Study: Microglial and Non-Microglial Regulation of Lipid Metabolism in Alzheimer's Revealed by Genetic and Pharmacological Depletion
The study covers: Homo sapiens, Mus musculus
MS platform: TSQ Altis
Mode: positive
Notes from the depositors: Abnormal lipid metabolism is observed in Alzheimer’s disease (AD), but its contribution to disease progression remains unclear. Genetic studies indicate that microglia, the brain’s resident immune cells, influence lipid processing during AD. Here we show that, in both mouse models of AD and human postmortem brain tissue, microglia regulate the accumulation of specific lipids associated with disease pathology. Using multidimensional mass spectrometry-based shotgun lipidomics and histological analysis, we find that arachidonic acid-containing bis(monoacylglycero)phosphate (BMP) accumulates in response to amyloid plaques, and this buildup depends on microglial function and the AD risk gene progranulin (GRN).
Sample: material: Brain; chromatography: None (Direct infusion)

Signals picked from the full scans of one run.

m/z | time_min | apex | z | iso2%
889.1 | 6.11 | 3.2e5 | - | -
677.3 | 6.11 | 3.2e5 | - | -
977.5 | 6.11 | 3.1e5 | - | -
689.9 | 6.11 | 2.8e5 | - | -
920.0 | 6.11 | 2.7e5 | - | -
627.9 | 6.11 | 2.7e5 | - | -
939.4 | 6.11 | 2.3e5 | - | -
634.7 | 6.13 | 3.6e5 | - | -
637.7 | 6.13 | 3.3e5 | - | -
878.7 | 6.13 | 3.0e5 | - | -
620.5 | 6.13 | 2.9e5 | - | -
709.3 | 6.14 | 3.9e5 | - | -
732.0 | 6.14 | 3.7e5 | - | -
698.9 | 6.14 | 3.3e5 | - | -
924.1 | 6.14 | 3.3e5 | - | -
939.0 | 6.14 | 3.2e5 | - | -
971.2 | 6.14 | 3.1e5 | - | -
641.9 | 6.14 | 2.9e5 | - | -
975.0 | 6.14 | 2.9e5 | - | -
994.0 | 6.14 | 2.6e5 | - | -
649.9 | 6.14 | 2.3e5 | - | -
996.4 | 6.15 | 4.0e5 | - | -
837.2 | 6.15 | 3.6e5 | - | -
852.3 | 6.15 | 3.2e5 | - | -
882.0 | 6.15 | 2.6e5 | - | -
671.9 | 6.17 | 3.8e5 | - | -
825.2 | 6.17 | 3.5e5 | - | -
631.9 | 6.17 | 3.4e5 | - | -
918.5 | 6.17 | 3.3e5 | - | -
886.9 | 6.17 | 3.2e5 | - | -
903.9 | 6.17 | 3.1e5 | 1 | -
622.2 | 6.17 | 3.1e5 | - | -
752.1 | 6.18 | 3.9e5 | - | -
653.8 | 6.18 | 3.6e5 | - | -
665.1 | 6.18 | 3.5e5 | - | -
998.1 | 6.18 | 3.4e5 | - | -
699.7 | 6.18 | 3.4e5 | - | -
968.2 | 6.18 | 3.2e5 | - | -
705.9 | 6.18 | 3.2e5 | - | -
802.0 | 6.18 | 3.0e5 | - | -
992.6 | 6.18 | 2.5e5 | - | -
844.1 | 6.19 | 4.0e5 | - | -
894.0 | 6.19 | 4.0e5 | - | -
910.0 | 6.19 | 3.3e5 | - | -
950.3 | 6.19 | 2.9e5 | - | -
975.6 | 6.19 | 2.7e5 | - | -
880.2 | 6.19 | 2.7e5 | - | -
716.7 | 6.21 | 3.8e5 | - | -
919.1 | 6.21 | 3.4e5 | 1 | -
615.5 | 6.21 | 3.4e5 | - | -
976.8 | 6.21 | 3.3e5 | - | -
917.1 | 6.21 | 3.3e5 | - | -
882.7 | 6.21 | 3.1e5 | - | -
732.9 | 6.22 | 3.6e5 | - | -
872.4 | 6.22 | 3.5e5 | - | -
937.9 | 6.22 | 3.2e5 | - | -
709.1 | 6.22 | 3.1e5 | - | -
613.0 | 6.22 | 3.0e5 | - | -
972.4 | 6.22 | 2.9e5 | - | -
949.7 | 6.22 | 2.9e5 | - | -
689.5 | 6.22 | 2.6e5 | - | -
707.5 | 6.23 | 3.9e5 | - | -
687.5 | 6.23 | 3.6e5 | - | -
827.9 | 6.23 | 3.5e5 | - | -
997.8 | 6.23 | 2.9e5 | - | -
611.6 | 6.23 | 2.7e5 | - | -
829.5 | 6.25 | 4.0e5 | - | -
858.1 | 6.25 | 3.2e5 | - | -
888.0 | 6.25 | 3.1e5 | - | -
602.0 | 6.25 | 2.7e5 | - | -
864.6 | 6.26 | 3.2e5 | - | -
880.8 | 6.27 | 4.0e5 | - | -
900.0 | 6.27 | 3.5e5 | - | -
702.5 | 6.27 | 3.5e5 | - | -
632.3 | 6.27 | 3.3e5 | - | -
610.9 | 6.27 | 3.3e5 | - | -
641.5 | 6.27 | 3.1e5 | - | -
976.1 | 6.27 | 3.0e5 | - | -
628.0 | 6.27 | 2.9e5 | - | -
913.7 | 6.29 | 4.0e5 | - | -
700.8 | 6.29 | 3.8e5 | - | -
676.8 | 6.29 | 3.6e5 | - | -
750.9 | 6.29 | 3.3e5 | - | -
970.4 | 6.29 | 3.1e5 | - | -
952.9 | 6.30 | 3.2e5 | - | -
873.1 | 6.30 | 3.1e5 | - | -
690.8 | 6.30 | 2.9e5 | - | -
677.1 | 6.30 | 2.9e5 | - | -
686.2 | 6.30 | 2.8e5 | - | -
605.5 | 6.30 | 2.5e5 | - | -
877.1 | 6.30 | 2.2e5 | - | -
647.5 | 6.31 | 3.6e5 | - | -
697.6 | 6.31 | 3.4e5 | - | -
717.1 | 6.31 | 3.4e5 | - | -
921.0 | 6.31 | 2.9e5 | - | -
856.2 | 6.31 | 2.8e5 | - | -
979.5 | 6.31 | 2.5e5 | - | -
960.1 | 6.31 | 2.4e5 | - | -
960.8 | 6.33 | 3.4e5 | - | -
639.9 | 6.33 | 3.4e5 | - | -
706.3 | 6.33 | 3.2e5 | - | -
826.8 | 6.33 | 3.0e5 | - | -
733.8 | 6.33 | 2.5e5 | - | -
625.2 | 6.34 | 3.7e5 | - | -
674.0 | 6.34 | 3.7e5 | - | -
646.4 | 6.34 | 3.3e5 | - | -
672.7 | 6.34 | 3.3e5 | - | -
953.5 | 6.34 | 3.1e5 | - | -
981.2 | 6.34 | 2.7e5 | - | -
971.5 | 6.34 | 2.6e5 | - | -
899.5 | 6.35 | 4.0e5 | - | -
749.7 | 6.35 | 4.0e5 | - | -
869.9 | 6.35 | 3.6e5 | - | -
866.7 | 6.35 | 3.4e5 | - | -
933.4 | 6.35 | 3.3e5 | - | -
699.6 | 6.35 | 3.3e5 | - | -
975.0 | 6.35 | 3.0e5 | - | -
925.1 | 6.35 | 2.9e5 | - | -
614.2 | 6.35 | 2.9e5 | - | -
989.6 | 6.35 | 2.8e5 | - | -
614.6 | 6.35 | 2.7e5 | - | -
824.9 | 6.35 | 2.6e5 | - | -
996.0 | 6.35 | 2.4e5 | - | -
998.2 | 6.35 | 2.4e5 | - | -
748.8 | 6.37 | 4.0e5 | - | -
907.1 | 6.37 | 3.6e5 | - | -
757.1 | 6.37 | 3.4e5 | - | -
690.7 | 6.37 | 3.4e5 | - | -
610.3 | 6.37 | 2.9e5 | - | -
718.7 | 6.37 | 2.8e5 | - | -
918.3 | 6.38 | 3.8e5 | - | -
857.7 | 6.38 | 3.6e5 | - | -
863.1 | 6.38 | 3.6e5 | - | -
642.3 | 6.38 | 3.2e5 | - | -
877.8 | 6.38 | 3.2e5 | - | -
919.6 | 6.38 | 3.1e5 | - | -
895.7 | 6.38 | 3.1e5 | - | -
747.8 | 6.39 | 3.9e5 | - | -
709.8 | 6.39 | 3.8e5 | - | -
888.8 | 6.39 | 3.7e5 | - | -
821.0 | 6.39 | 3.5e5 | - | -
984.6 | 6.39 | 3.4e5 | - | -
601.6 | 6.39 | 3.2e5 | - | -
883.8 | 6.39 | 3.1e5 | - | -
721.0 | 6.39 | 3.0e5 | - | -
718.0 | 6.39 | 2.8e5 | - | -
969.0 | 6.39 | 2.5e5 | - | -
898.9 | 6.39 | 2.4e5 | - | -
617.4 | 6.41 | 3.6e5 | - | -
936.0 | 6.41 | 2.9e5 | - | -
844.1 | 6.41 | 2.7e5 | - | -
861.9 | 6.41 | 2.3e5 | - | -
956.7 | 6.42 | 4.1e5 | 1 | -
761.9 | 6.42 | 3.6e5 | - | -
702.7 | 6.42 | 3.6e5 | - | -
908.7 | 6.42 | 3.5e5 | - | -
932.9 | 6.42 | 3.3e5 | - | -
941.5 | 6.42 | 2.9e5 | - | -
994.1 | 6.42 | 2.8e5 | - | -
952.1 | 6.42 | 2.7e5 | - | -
901.1 | 6.43 | 3.6e5 | - | -
961.6 | 6.43 | 3.5e5 | - | -
876.8 | 6.43 | 3.3e5 | - | -
938.6 | 6.43 | 3.1e5 | - | -
918.9 | 6.45 | 2.8e5 | - | -
625.7 | 6.45 | 2.4e5 | - | -
980.0 | 6.45 | 2.2e5 | - | -
759.9 | 6.46 | 3.9e5 | - | -
866.3 | 6.46 | 3.7e5 | - | -
860.2 | 6.46 | 3.5e5 | - | -
654.4 | 6.46 | 3.4e5 | - | -
714.9 | 6.46 | 3.3e5 | - | -
964.6 | 6.46 | 2.5e5 | - | -
982.9 | 6.46 | 2.4e5 | - | -
624.8 | 6.47 | 3.5e5 | - | -
878.0 | 6.47 | 3.4e5 | - | -
616.6 | 6.47 | 3.2e5 | - | -
850.1 | 6.47 | 3.2e5 | - | -
916.9 | 6.47 | 3.1e5 | - | -
708.1 | 6.49 | 3.9e5 | - | -
664.0 | 6.49 | 3.9e5 | - | -
716.9 | 6.49 | 3.5e5 | - | -
893.3 | 6.49 | 3.3e5 | - | -
703.1 | 6.49 | 2.7e5 | - | -
778.1 | 6.50 | 4.0e5 | - | -
949.9 | 6.50 | 3.5e5 | - | -
655.1 | 6.50 | 3.2e5 | - | -
656.2 | 6.50 | 3.1e5 | - | -
602.8 | 6.50 | 2.9e5 | - | -
962.2 | 6.50 | 2.6e5 | - | -
673.6 | 6.51 | 3.5e5 | - | -
685.6 | 6.51 | 3.1e5 | - | -
992.7 | 6.51 | 3.0e5 | - | -
707.7 | 6.51 | 2.9e5 | - | -
689.6 | 6.51 | 2.9e5 | - | -
659.8 | 6.51 | 2.8e5 | - | -
994.5 | 6.51 | 2.7e5 | - | -
968.7 | 6.51 | 2.6e5 | - | -
604.4 | 6.51 | 2.3e5 | - | -
718.5 | 6.53 | 3.9e5 | - | -
